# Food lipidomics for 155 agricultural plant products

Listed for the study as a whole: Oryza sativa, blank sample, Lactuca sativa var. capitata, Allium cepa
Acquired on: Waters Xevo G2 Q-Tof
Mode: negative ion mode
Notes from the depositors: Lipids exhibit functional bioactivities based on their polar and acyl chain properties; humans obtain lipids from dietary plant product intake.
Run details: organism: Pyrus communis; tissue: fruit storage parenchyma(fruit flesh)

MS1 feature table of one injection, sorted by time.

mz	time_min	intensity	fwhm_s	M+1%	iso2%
127.868	0.05	1.4e2	2	-	-
305.935	0.06	2.1e2	2	-	-
144.883	0.07	2.7e2	2	-	-
170.874	0.07	2.0e2	1	-	-
143.870	0.08	2.9e2	3	-	-
341.047	0.08	2.1e2	1	-	-
263.890	0.09	3.1e2	2	-	-
320.716	0.09	2.5e2	3	-	-
158.973	0.09	1.3e2	2	-	-
199.809	0.09	2.1e2	3	-	-
299.865	0.09	1.7e2	2	-	-
295.047	0.10	1.2e2	3	-	-
195.809	0.10	4.9e2	5	-	-
252.995	0.10	3.2e2	1	-	-
214.881	0.10	2.0e2	2	-	-
220.845	0.10	1.8e2	2	-	-
223.841	0.11	2.2e2	2	-	-
162.840	0.11	4.2e2	4	-	-
199.805	0.11	4.2e2	2	-	-
669.443	0.11	2.0e2	2	-	-
142.884	0.12	3.0e2	3	-	-
134.867	0.12	4.0e2	3	-	-
303.941	0.13	3.6e2	3	-	-
197.811	0.13	5.0e2	3	-	-
100.933	0.13	2.8e2	4	-	-
143.867	0.14	1.9e2	2	-	-
106.042	0.14	1.4e2	2	-	-
206.972	0.14	3.4e2	3	-	-
261.891	0.14	2.2e2	2	-	-
257.823	0.15	2.4e2	3	-	-
125.874	0.15	1.8e2	3	-	-
189.861	0.16	3.9e2	2	-	-
132.867	0.16	1.3e2	3	-	-
255.824	0.16	2.8e2	4	-	-
168.888	0.16	1.7e2	3	-	-
199.808	0.17	2.7e2	1	-	-
195.908	0.18	1.9e2	3	-	-
162.982	0.18	1.6e2	2	-	-
257.820	0.18	2.1e2	3	-	-
299.870	0.19	1.4e2	2	-	-
322.718	0.19	3.8e2	3	-	-
132.870	0.19	2.0e2	5	-	-
222.836	0.19	1.8e2	2	-	-
160.841	0.19	4.3e2	1	-	-
178.975	0.19	3.0e2	1	-	-
305.937	0.19	2.6e2	4	-	-
106.042	0.20	2.8e2	3	-	-
137.011	0.20	2.4e2	2	-	-
141.870	0.20	3.7e2	1	-	-
144.885	0.21	1.5e2	11	-	-
252.997	0.22	2.3e2	2	-	-
178.979	0.22	1.7e2	9	-	-
125.028	0.23	4.9e2	8	-	-
195.069	0.25	2.7e2	6	-	-
157.048	0.28	2.7e2	7	-	-
113.061	0.31	2.9e2	7	-	-
405.104	0.31	2.5e2	8	-	-
322.716	0.35	3.3e2	4	-	-
269.969	0.36	2.8e2	2	-	-
303.920	0.37	3.0e2	2	-	-
324.709	0.37	3.2e2	2	-	-
162.840	0.38	3.4e2	2	-	-
177.910	0.38	1.6e2	2	-	-
182.834	0.38	2.3e2	9	-	-
133.016	0.38	1.9e2	2	-	-
269.962	0.39	2.2e2	2	-	-
136.048	0.39	1.2e2	1	-	-
162.983	0.41	4.7e2	1	-	-
163.929	0.41	1.5e2	2	-	-
116.967	0.41	1.5e2	2	-	-
172.868	0.41	2.0e2	2	-	-
136.863	0.42	4.8e2	2	-	-
181.074	0.42	2.6e2	1	-	-
166.910	0.42	1.9e2	2	-	-
252.999	0.43	2.1e2	2	-	-
189.860	0.43	3.0e2	2	-	-
320.719	0.43	2.6e2	1	-	-
214.875	0.43	2.0e2	2	-	-
191.053	0.43	1.8e2	2	-	-
134.989	0.43	1.7e2	3	-	-
142.884	0.43	1.6e2	2	-	-
160.843	0.44	1.8e2	4	-	-
168.886	0.44	1.7e2	2	-	-
106.038	0.45	1.2e2	2	-	-
210.947	0.45	2.1e2	2	-	-
123.055	0.46	2.4e2	1	-	-
144.881	0.46	2.7e2	3	-	-
263.888	0.46	2.0e2	4	-	-
221.845	0.46	4.6e2	2	-	-
115.005	0.46	2.4e2	1	-	-
187.857	0.46	1.7e2	3	-	-
130.043	0.46	1.1e2	3	-	-
322.715	0.47	3.8e2	3	-	-
324.715	0.47	2.4e2	4	-	-
177.915	0.47	3.3e2	2	-	-
175.064	0.47	1.9e2	4	-	-
197.810	0.48	2.8e2	2	-	-
261.894	0.48	2.6e2	3	-	-
137.010	0.49	2.3e2	3	-	-
134.035	0.49	2.0e2	3	-	-
